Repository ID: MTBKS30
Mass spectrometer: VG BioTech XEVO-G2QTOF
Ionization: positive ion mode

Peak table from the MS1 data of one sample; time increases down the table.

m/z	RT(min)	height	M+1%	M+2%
608.145	5.61	4.2e2	-	-
183.137	5.61	1.4e2	-	-
186.958	5.63	2.3e2	-	-
149.932	5.63	1.9e2	-	-
602.275	5.63	1.3e2	-	-
627.169	5.64	2.7e2	-	-
130.009	5.64	1.7e2	-	-
158.001	5.65	2.8e2	-	-
589.260	5.65	2.1e2	-	-
676.227	5.65	1.4e2	-	-
188.958	5.65	1.3e2	-	-
968.129	5.68	2.6e2	-	-
169.974	5.68	2.5e2	-	-
1289.167	5.68	2.3e2	194	-
967.881	5.68	1.9e2	-	-
171.992	5.68	1.8e2	-	-
1290.505	5.68	3.3e2	-	-
1290.144	5.69	1.9e2	-	-
195.989	5.69	1.3e2	-	-
102.013	5.69	1.2e2	-	-
171.145	5.70	2.0e2	-	-
466.261	5.70	1.9e2	-	-
609.168	5.70	1.3e2	-	-
637.335	5.70	4.9e2	-	-
540.195	5.70	2.4e2	-	-
481.187	5.70	2.2e2	-	-
544.218	5.72	4.8e2	48	-
493.179	5.72	3.2e2	-	-
647.277	5.72	3.1e2	-	-
139.110	5.72	2.5e2	-	-
595.165	5.72	2.1e2	-	-
173.154	5.72	1.8e2	-	-
618.302	5.72	1.6e2	-	-
526.278	5.72	1.5e2	-	-
646.280	5.72	4.3e2	-	-
595.182	5.72	4.3e2	-	-
565.136	5.72	4.2e2	-	-
463.174	5.72	3.6e2	-	-
525.261	5.72	3.4e2	-	-
279.650	5.72	2.4e2	-	-
163.042	5.72	2.3e2	-	-
530.200	5.72	2.2e2	-	-
295.598	5.72	2.0e2	-	-
465.191	5.72	1.9e2	-	-
646.263	5.73	4.5e2	-	-
139.114	5.73	2.9e2	-	-
549.202	5.73	2.4e2	-	-
300.654	5.73	1.7e2	-	-
567.217	5.73	1.7e2	-	-
625.139	5.73	1.7e2	-	-
312.576	5.73	1.6e2	-	-
147.937	5.73	1.4e2	-	-
182.985	5.73	1.4e2	-	-
127.037	5.74	2.0e2	-	-
567.167	5.74	1.6e2	-	-
157.122	5.74	1.5e2	-	-
199.988	5.74	1.4e2	-	-
449.102	5.75	2.6e2	-	-
606.234	5.75	2.2e2	-	-
625.174	5.75	1.6e2	-	-
102.034	5.75	1.9e2	-	-
184.981	5.75	1.5e2	-	-
209.152	5.75	1.5e2	-	-
625.151	5.76	3.0e2	-	-
639.189	5.76	2.1e2	-	-
313.253	5.76	1.9e2	-	-
158.003	5.77	3.9e2	-	-
128.952	5.77	2.4e2	-	-
130.967	5.77	2.4e2	-	-
395.333	5.77	3.2e2	-	-
184.987	5.78	2.3e2	-	-
636.310	5.78	1.6e2	-	-
449.237	5.79	3.1e2	-	-
121.101	5.79	1.3e2	-	-
431.218	5.82	4.1e2	-	-
591.161	5.82	3.7e2	-	-
649.394	5.82	3.0e2	-	-
713.191	5.82	1.8e2	-	-
147.931	5.82	1.7e2	-	-
552.231	5.84	2.6e2	-	-
748.134	5.84	2.2e2	-	-
648.285	5.84	2.2e2	-	-
223.171	5.84	2.0e2	-	-
190.959	5.84	1.4e2	-	-
612.269	5.87	3.1e2	-	-
497.224	5.87	2.8e2	28	-
355.100	5.87	1.4e2	-	-
749.132	5.89	3.2e2	30	-
745.144	5.89	2.9e2	-	-
749.106	5.89	2.0e2	-	-
1235.335	5.89	1.5e2	-	-
237.189	5.89	1.5e2	-	-
632.301	5.92	3.2e2	-	-
652.209	5.92	2.2e2	-	-
545.178	5.96	3.1e2	28	-
203.180	5.96	2.4e2	-	-
565.217	5.96	2.1e2	-	-
188.959	5.96	1.3e2	-	-
909.454	5.97	4.5e2	-	-
209.153	5.97	1.9e2	-	-
153.126	5.97	1.8e2	-	-
207.135	5.97	1.4e2	-	-
163.041	5.98	3.9e2	-	-
147.928	5.98	1.3e2	-	-
171.145	5.99	2.3e2	-	-
747.158	5.99	1.7e2	-	-
465.225	5.99	1.3e2	-	-
662.254	6.00	4.5e2	32	-
110.019	6.00	3.1e2	-	-
449.115	6.00	2.0e2	-	-
127.038	6.01	1.5e2	-	-
529.190	6.02	1.9e2	-	-
139.986	6.02	1.6e2	-	-
510.171	6.03	4.4e2	-	-
443.127	6.03	1.5e2	-	-
565.138	6.04	4.0e2	-	-
171.993	6.04	2.6e2	-	-
145.048	6.04	1.6e2	-	-
645.406	6.04	1.6e2	-	-
154.992	6.04	1.4e2	-	-
171.147	6.04	1.4e2	-	-
157.122	6.04	1.3e2	-	-
211.136	6.05	3.0e2	-	-
158.003	6.05	4.2e2	-	-
565.156	6.05	3.8e2	-	-
492.178	6.06	2.1e2	-	-
193.122	6.06	2.0e2	-	-
102.033	6.06	1.3e2	-	-
527.186	6.06	1.2e2	-	-
169.977	6.07	3.2e2	-	-
484.213	6.07	2.3e2	-	-
133.100	6.07	2.2e2	-	-
186.955	6.07	1.7e2	-	-
223.989	6.07	1.7e2	-	-
527.195	6.07	1.7e2	-	-
355.096	6.07	1.6e2	-	-
503.206	6.09	3.9e2	26	-
163.038	6.09	3.9e2	-	-
449.107	6.09	3.6e2	-	-
128.950	6.09	3.2e2	-	-
211.127	6.09	2.5e2	-	-
112.520	6.09	2.1e2	-	-
606.235	6.09	1.9e2	-	-
239.166	6.09	1.7e2	-	-
149.929	6.09	1.5e2	-	-
441.300	6.10	1.6e2	-	-
141.981	6.10	1.3e2	-	-
503.215	6.10	2.1e2	48	-
186.980	6.10	1.5e2	-	-
102.012	6.10	1.3e2	-	-
184.985	6.11	2.9e2	-	-
128.948	6.11	1.8e2	-	-
211.135	6.11	1.3e2	-	-
169.975	6.11	2.6e2	-	-
190.957	6.11	2.4e2	-	-
495.203	6.11	1.4e2	-	-
634.310	6.12	2.9e2	-	-
483.195	6.12	2.5e2	-	-
606.245	6.12	2.4e2	-	-
513.203	6.12	2.1e2	-	-
509.188	6.12	2.1e2	-	-
511.189	6.12	2.0e2	-	-
622.199	6.12	3.3e2	-	-
547.207	6.12	1.7e2	-	-
199.986	6.12	1.4e2	-	-
213.148	6.12	1.3e2	-	-
130.965	6.12	3.0e2	-	-
90.505	6.12	2.0e2	-	-
133.102	6.12	1.5e2	-	-
389.193	6.12	1.4e2	-	-
309.207	6.12	1.3e2	-	-
509.171	6.13	1.7e2	-	-
169.125	6.13	1.5e2	-	-
624.211	6.14	3.6e2	-	-
188.961	6.14	1.7e2	-	-
143.039	6.14	1.4e2	-	-
622.212	6.14	2.6e2	-	-
153.131	6.14	1.9e2	-	-
295.226	6.14	1.6e2	-	-
111.521	6.15	2.4e2	-	-
90.506	6.15	2.2e2	-	-
616.287	6.15	1.7e2	-	-
102.033	6.15	1.3e2	-	-
213.149	6.15	1.8e2	-	-
191.163	6.15	1.6e2	-	-
139.111	6.15	1.4e2	-	-
223.171	6.15	1.3e2	-	-
532.252	6.16	3.7e2	44	-
186.958	6.16	2.1e2	-	-
171.148	6.16	1.4e2	-	-
154.988	6.17	1.7e2	-	-
497.223	6.17	4.7e2	-	-
130.050	6.17	1.7e2	-	-
148.060	6.17	1.4e2	-	-
560.287	6.17	3.2e2	-	-
497.209	6.17	3.1e2	-	-
515.220	6.18	4.0e2	-	-
532.262	6.18	3.6e2	-	-
553.177	6.18	3.3e2	-	-
156.965	6.18	1.4e2	-	-
